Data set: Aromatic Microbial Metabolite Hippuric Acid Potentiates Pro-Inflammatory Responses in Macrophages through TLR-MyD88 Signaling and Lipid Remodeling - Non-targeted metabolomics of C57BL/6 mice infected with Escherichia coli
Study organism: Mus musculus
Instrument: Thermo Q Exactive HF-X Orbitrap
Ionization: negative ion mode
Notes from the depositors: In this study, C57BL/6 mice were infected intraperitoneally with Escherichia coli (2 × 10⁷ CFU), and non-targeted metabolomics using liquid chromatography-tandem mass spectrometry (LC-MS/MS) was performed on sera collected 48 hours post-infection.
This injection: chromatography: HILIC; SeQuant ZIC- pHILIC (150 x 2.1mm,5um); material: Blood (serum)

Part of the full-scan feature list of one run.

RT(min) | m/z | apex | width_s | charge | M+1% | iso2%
10.76 | 147.030 | 1.2e5 | 42 | - | - | -
10.76 | 196.904 | 1.1e5 | 22 | - | - | -
10.78 | 101.061 | 5.1e6 | 6 | - | - | -
10.78 | 149.009 | 1.5e5 | 14 | - | - | -
10.78 | 396.854 | 1.2e5 | 32 | - | - | -
10.80 | 138.020 | 5.6e6 | 8 | - | - | -
10.80 | 116.928 | 4.1e6 | 8 | - | - | -
10.80 | 274.872 | 3.0e6 | 30 | - | - | -
10.80 | 272.883 | 1.3e6 | 22 | - | - | -
10.80 | 195.906 | 1.2e6 | 19 | - | - | -
10.80 | 352.850 | 7.8e5 | 26 | 1 | 22 | 9
10.80 | 275.872 | 4.6e5 | 28 | - | - | -
10.80 | 192.911 | 3.8e5 | 18 | - | - | -
10.80 | 350.861 | 2.1e5 | 22 | - | - | -
10.80 | 114.934 | 1.6e5 | 18 | - | - | -
10.80 | 254.921 | 1.5e5 | 24 | - | - | -
10.80 | 430.827 | 1.5e5 | 23 | 1 | 40 | -
10.80 | 356.898 | 1.1e5 | 26 | - | - | -
10.80 | 143.916 | 1.0e5 | 22 | - | - | -
10.80 | 118.927 | 9.2e4 | 18 | - | - | -
10.80 | 216.854 | 9.2e4 | 15 | - | - | -
10.82 | 87.045 | 3.9e6 | 6 | - | - | -
10.82 | 156.946 | 2.4e6 | 6 | - | - | -
10.82 | 234.914 | 1.6e6 | 24 | - | - | -
10.82 | 273.883 | 2.7e5 | 16 | - | - | -
10.82 | 175.946 | 2.2e5 | 34 | - | - | -
10.82 | 253.924 | 1.9e5 | 24 | - | - | -
10.82 | 313.891 | 1.6e5 | 23 | - | - | -
10.82 | 348.903 | 1.2e5 | 16 | - | - | -
10.82 | 238.910 | 1.1e5 | 34 | - | - | -
10.84 | 434.849 | 1.4e5 | 26 | - | - | -
10.84 | 180.900 | 1.2e5 | 55 | - | - | -
10.86 | 117.929 | 4.2e5 | 20 | - | - | -
10.86 | 172.958 | 4.1e5 | 22 | - | - | -
10.86 | 390.869 | 2.2e5 | 24 | - | - | -
10.86 | 196.902 | 1.9e5 | 18 | - | - | -
10.88 | 252.924 | 2.1e6 | 24 | - | - | -
10.88 | 312.891 | 9.0e5 | 24 | - | - | -
10.88 | 338.887 | 1.6e5 | 24 | - | - | -
10.88 | 270.935 | 1.2e5 | 19 | - | - | -
10.88 | 414.874 | 1.2e5 | 23 | - | - | -
10.88 | 196.910 | 1.2e5 | 15 | - | - | -
10.88 | 156.936 | 1.0e5 | 36 | - | - | -
10.90 | 101.061 | 4.9e6 | 8 | - | - | -
10.90 | 129.092 | 2.5e6 | 12 | - | - | -
10.90 | 158.944 | 2.1e5 | 24 | - | - | -
10.90 | 198.954 | 1.3e5 | 33 | - | - | -
10.90 | 276.870 | 1.2e5 | 28 | - | - | -
10.91 | 392.893 | 3.3e5 | 36 | - | - | -
10.91 | 326.981 | 2.4e5 | 7 | - | - | -
10.91 | 196.929 | 1.3e5 | 8 | - | - | -
10.91 | 228.921 | 1.0e5 | 8 | - | - | -
10.93 | 156.946 | 4.3e6 | 7 | - | - | -
10.93 | 88.988 | 9.9e5 | 6 | - | - | -
10.93 | 316.898 | 2.5e5 | 17 | - | - | -
10.95 | 157.123 | 5.1e6 | 12 | - | - | -
10.95 | 336.872 | 2.4e5 | 18 | - | - | -
10.95 | 270.925 | 2.0e5 | 15 | - | - | -
10.95 | 186.965 | 1.5e5 | 10 | - | - | -
10.95 | 392.867 | 1.0e5 | 10 | - | - | -
10.97 | 115.076 | 4.9e6 | 10 | - | - | -
10.97 | 234.924 | 3.3e6 | 9 | - | - | -
10.97 | 314.890 | 2.9e6 | 8 | - | - | -
10.97 | 252.934 | 1.1e6 | 8 | - | - | -
10.97 | 294.915 | 7.7e5 | 23 | - | - | -
10.97 | 374.857 | 5.7e5 | 10 | 1 | 9 | -
10.97 | 330.911 | 5.5e5 | 6 | 1 | 10 | -
10.97 | 312.901 | 4.8e5 | 6 | - | - | -
10.97 | 352.859 | 3.3e5 | 10 | - | - | -
10.97 | 294.890 | 3.0e5 | 9 | - | - | -
10.97 | 358.897 | 1.5e5 | 16 | - | - | -
10.97 | 356.908 | 1.5e5 | 9 | - | - | -
10.97 | 372.867 | 1.5e5 | 9 | - | - | -
10.97 | 408.889 | 1.4e5 | 6 | - | - | -
10.97 | 390.878 | 1.3e5 | 3 | - | - | -
10.97 | 315.889 | 1.2e5 | 7 | - | - | -
10.97 | 235.923 | 1.1e5 | 11 | - | - | -
10.97 | 430.837 | 1.1e5 | 9 | - | - | -
10.99 | 84.009 | 2.5e6 | 17 | - | - | -
10.99 | 470.879 | 3.1e5 | 5 | - | - | -
10.99 | 334.849 | 2.6e5 | 8 | - | - | -
10.99 | 394.885 | 1.9e5 | 7 | - | - | -
10.99 | 414.859 | 1.6e5 | 6 | - | - | -
10.99 | 386.045 | 1.1e5 | 7 | - | - | -
10.99 | 316.886 | 9.2e4 | 10 | - | - | -
11.01 | 272.934 | 2.4e6 | 8 | - | - | -
11.01 | 174.951 | 4.1e5 | 3 | - | - | -
11.01 | 472.843 | 2.4e5 | 6 | - | - | -
11.01 | 434.833 | 1.9e5 | 6 | - | - | -
11.01 | 436.884 | 1.6e5 | 6 | - | - | -
11.01 | 452.844 | 1.5e5 | 11 | - | - | -
11.01 | 570.849 | 1.2e5 | 7 | - | - | -
11.01 | 92.929 | 9.2e4 | 33 | - | - | -
11.03 | 157.123 | 5.5e6 | 8 | - | - | -
11.03 | 219.175 | 4.9e6 | 34 | - | - | -
11.03 | 87.045 | 3.9e6 | 14 | - | - | -
11.03 | 166.994 | 9.0e5 | 185 | - | - | -
11.03 | 71.014 | 1.5e5 | 33 | - | - | -
11.03 | 394.873 | 1.4e5 | 10 | - | - | -
11.03 | 393.876 | 1.4e5 | 7 | - | - | -
11.05 | 448.898 | 1.1e6 | 15 | - | - | -
11.05 | 374.866 | 9.9e5 | 283 | - | - | -
11.05 | 174.960 | 9.9e5 | 6 | - | - | -
11.05 | 174.976 | 2.5e5 | 7 | - | - | -
11.05 | 199.957 | 1.7e5 | 33 | - | - | -
11.05 | 111.045 | 1.1e5 | 12 | - | - | -
11.07 | 350.906 | 2.9e5 | 9 | - | - | -
11.07 | 350.931 | 2.3e5 | 8 | - | - | -
11.07 | 193.108 | 9.6e4 | 15 | - | - | -
11.08 | 191.020 | 4.1e6 | 4 | - | - | -
11.08 | 249.885 | 5.3e5 | 45 | - | - | -
11.08 | 80.965 | 2.4e5 | 15 | - | - | -
11.08 | 414.831 | 1.6e5 | 22 | - | - | -
11.08 | 814.778 | 1.2e5 | 7 | - | - | -
11.10 | 78.959 | 5.0e6 | 10 | - | - | -
11.10 | 88.988 | 4.2e6 | 11 | - | - | -
11.10 | 372.890 | 6.0e5 | 80 | - | - | -
11.10 | 534.871 | 4.1e5 | 53 | - | - | -
11.10 | 87.732 | 4.0e5 | 177 | - | - | -
11.10 | 626.840 | 3.4e5 | 8 | - | - | -
11.10 | 254.881 | 3.0e5 | 30 | - | - | -
11.10 | 407.838 | 2.6e5 | 16 | - | - | -
11.10 | 412.834 | 1.8e5 | 31 | - | - | -
11.10 | 256.878 | 1.8e5 | 21 | - | - | -
11.10 | 258.876 | 1.6e5 | 17 | - | - | -
11.10 | 211.134 | 1.5e5 | 21 | - | - | -
11.10 | 117.056 | 1.3e5 | 28 | - | - | -
11.10 | 130.087 | 1.1e5 | 15 | - | - | -
11.10 | 149.097 | 1.1e5 | 66 | - | - | -
11.10 | 185.118 | 9.8e4 | 18 | - | - | -
11.10 | 568.841 | 9.6e4 | 21 | - | - | -
11.10 | 249.171 | 9.4e4 | 9 | - | - | -
11.12 | 214.937 | 1.9e6 | 44 | 1 | 14 | -
11.12 | 87.731 | 4.7e5 | 184 | - | - | -
11.12 | 790.833 | 4.5e5 | 34 | - | - | -
11.12 | 714.823 | 2.8e5 | 6 | - | - | -
11.12 | 174.285 | 2.5e5 | 30 | - | - | -
11.12 | 158.925 | 2.0e5 | 19 | - | - | -
11.12 | 138.935 | 2.0e5 | 45 | - | - | -
11.12 | 554.844 | 9.6e4 | 10 | - | - | -
11.14 | 78.959 | 4.5e6 | 4 | - | - | -
11.14 | 129.092 | 2.8e6 | 12 | - | - | -
11.14 | 94.990 | 2.3e6 | 11 | - | - | -
11.14 | 174.952 | 1.7e6 | 20 | - | - | -
11.14 | 702.850 | 1.3e6 | 51 | - | - | -
11.14 | 350.910 | 3.2e5 | 10 | - | - | -
11.14 | 724.817 | 1.3e5 | 24 | - | - | -
11.14 | 374.887 | 9.7e4 | 25 | - | - | -
11.16 | 115.076 | 5.4e6 | 7 | - | - | -
11.16 | 352.925 | 1.2e6 | 179 | - | - | -
11.16 | 878.815 | 6.4e5 | 34 | - | - | -
11.16 | 158.950 | 5.5e5 | 47 | - | - | -
11.16 | 350.908 | 3.8e5 | 17 | - | - | -
11.16 | 111.009 | 3.0e5 | 16 | - | - | -
11.16 | 890.787 | 2.5e5 | 22 | - | - | -
11.16 | 356.856 | 1.2e5 | 49 | - | - | -
11.16 | 196.915 | 1.1e5 | 10 | - | - | -
11.16 | 183.103 | 9.4e4 | 80 | - | - | -
11.16 | 900.783 | 9.2e4 | 9 | - | - | -
11.18 | 138.971 | 6.7e5 | 25 | - | - | -
11.18 | 801.822 | 3.0e5 | 12 | - | - | -
11.18 | 250.882 | 2.3e5 | 21 | - | - | -
11.18 | 80.965 | 2.0e5 | 7 | - | - | -
11.18 | 106.965 | 2.0e5 | 13 | - | - | -
11.18 | 350.867 | 9.4e4 | 12 | - | - | -
11.20 | 176.961 | 2.8e6 | 15 | - | - | -
11.20 | 84.009 | 2.7e6 | 9 | - | - | -
11.20 | 194.937 | 3.9e5 | 68 | - | - | -
11.20 | 889.804 | 2.5e5 | 26 | - | - | -
11.20 | 273.928 | 2.5e5 | 16 | - | - | -
11.20 | 703.853 | 1.8e5 | 9 | 1 | 48 | -
11.20 | 354.839 | 1.3e5 | 10 | - | - | -
11.20 | 111.020 | 9.9e4 | 134 | - | - | -
11.20 | 131.724 | 9.3e4 | 60 | - | - | -
11.22 | 194.927 | 3.0e6 | 6 | - | - | -
11.22 | 248.887 | 5.3e5 | 58 | - | - | -
11.22 | 200.953 | 4.5e5 | 188 | - | - | -
11.22 | 174.966 | 2.5e5 | 10 | - | - | -
11.22 | 230.876 | 2.0e5 | 17 | - | - | -
11.22 | 403.832 | 1.7e5 | 22 | - | - | -
11.22 | 156.941 | 1.6e5 | 18 | - | - | -
11.22 | 174.998 | 1.6e5 | 8 | - | - | -
11.22 | 273.923 | 1.4e5 | 16 | - | - | -
11.22 | 156.930 | 1.3e5 | 16 | - | - | -
11.22 | 351.311 | 1.1e5 | 10 | - | - | -
11.23 | 87.045 | 3.7e6 | 4 | - | - | -
11.23 | 448.888 | 9.7e5 | 13 | - | - | -
11.23 | 196.923 | 3.1e5 | 8 | - | - | -
11.23 | 129.019 | 1.3e5 | 15 | - | - | -
11.23 | 913.750 | 1.1e5 | 22 | - | - | -
11.25 | 274.920 | 9.0e5 | 17 | - | - | -
11.25 | 274.928 | 4.6e5 | 13 | - | - | -
11.25 | 98.956 | 3.9e5 | 10 | - | - | -
11.25 | 802.805 | 2.6e5 | 42 | - | - | -
11.25 | 68.232 | 2.2e5 | 17 | - | - | -
11.25 | 68.232 | 1.9e5 | 16 | - | - | -
11.25 | 196.885 | 1.3e5 | 11 | - | - | -
11.25 | 533.874 | 1.2e5 | 63 | - | - | -
11.25 | 87.476 | 1.1e5 | 11 | - | - | -
11.25 | 131.071 | 9.6e4 | 37 | - | - | -
